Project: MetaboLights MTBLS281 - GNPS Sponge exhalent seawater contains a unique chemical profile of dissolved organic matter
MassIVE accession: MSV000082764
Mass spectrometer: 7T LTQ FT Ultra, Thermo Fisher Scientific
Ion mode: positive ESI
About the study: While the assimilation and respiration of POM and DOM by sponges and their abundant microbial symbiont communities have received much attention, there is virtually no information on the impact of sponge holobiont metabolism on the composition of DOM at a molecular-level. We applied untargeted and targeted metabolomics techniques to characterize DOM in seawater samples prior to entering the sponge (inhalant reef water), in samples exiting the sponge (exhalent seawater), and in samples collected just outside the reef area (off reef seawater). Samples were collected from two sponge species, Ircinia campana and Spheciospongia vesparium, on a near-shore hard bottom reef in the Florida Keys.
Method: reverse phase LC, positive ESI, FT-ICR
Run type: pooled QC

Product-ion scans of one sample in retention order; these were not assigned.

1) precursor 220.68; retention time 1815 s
138.141 9
161.044 13
162.075 16
175.116 14
176.091 16
177.114 29
178.016 43
179.109 33
180.082 13
192.055 29
193.087 11
202.093 82
203.032 100
204.060 73

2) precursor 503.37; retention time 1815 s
193.083 22
207.051 14
386.984 13
402.141 11
435.098 24
441.421 12
443.225 11
445.036 19
459.309 38
461.143 15
485.166 59
486.008 20
486.518 13
487.224 100

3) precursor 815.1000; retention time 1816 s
459.130 18
488.722 18
511.231 20
537.492 23
588.777 23
600.268 18
657.053 27
696.271 22
705.510 28
746.689 100
747.306 25
768.906 45
771.014 31
796.216 28

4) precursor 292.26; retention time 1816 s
219.145 100
246.200 5
248.253 3
251.127 3
264.246 5
274.123 25
275.139 9

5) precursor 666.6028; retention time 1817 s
356.351 46
507.320 41
521.217 62
548.656 50
550.083 68
557.173 41
572.904 42
602.432 59
619.886 73
622.470 48
623.229 41
648.218 100
648.758 46
649.382 57

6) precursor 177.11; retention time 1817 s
94.931 10
107.938 8
108.903 9
133.957 10
134.987 17
135.963 100
145.055 6
146.928 6
148.075 5
149.013 21
149.997 27
158.968 34
160.052 35
162.128 26

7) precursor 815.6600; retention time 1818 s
288.141 14
385.248 16
441.080 15
519.426 23
602.801 14
635.585 14
661.965 14
682.857 14
747.184 20
757.508 100
768.838 21
773.145 36
773.703 14
797.507 20

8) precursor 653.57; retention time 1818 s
313.385 49
383.327 56
385.104 45
389.172 44
479.435 44
517.174 50
518.078 58
584.650 43
606.998 43
609.248 100
617.435 44
626.315 70
633.551 41
635.117 44

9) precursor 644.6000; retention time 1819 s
289.174 22
358.154 21
381.144 20
393.139 20
499.350 16
508.971 17
519.105 24
575.859 23
576.396 19
598.053 21
600.351 23
601.324 28
626.335 100
644.604 50

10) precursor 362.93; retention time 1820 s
226.882 100
230.117 17
294.854 7
303.189 7
304.215 8
316.114 9
317.064 11
318.167 9
319.041 13
320.119 8
320.981 7
335.196 9
344.137 29
345.217 32

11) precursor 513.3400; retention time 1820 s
244.223 10
295.184 19
372.182 14
377.267 16
385.080 15
439.335 19
444.476 14
445.095 49
453.167 16
467.197 34
469.272 26
486.371 17
495.090 100
496.095 39

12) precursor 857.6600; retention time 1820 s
431.079 37
547.312 22
584.956 25
615.942 27
671.698 23
725.654 41
727.315 29
731.598 21
788.685 42
797.410 22
811.154 55
815.450 100
838.349 21
839.352 28
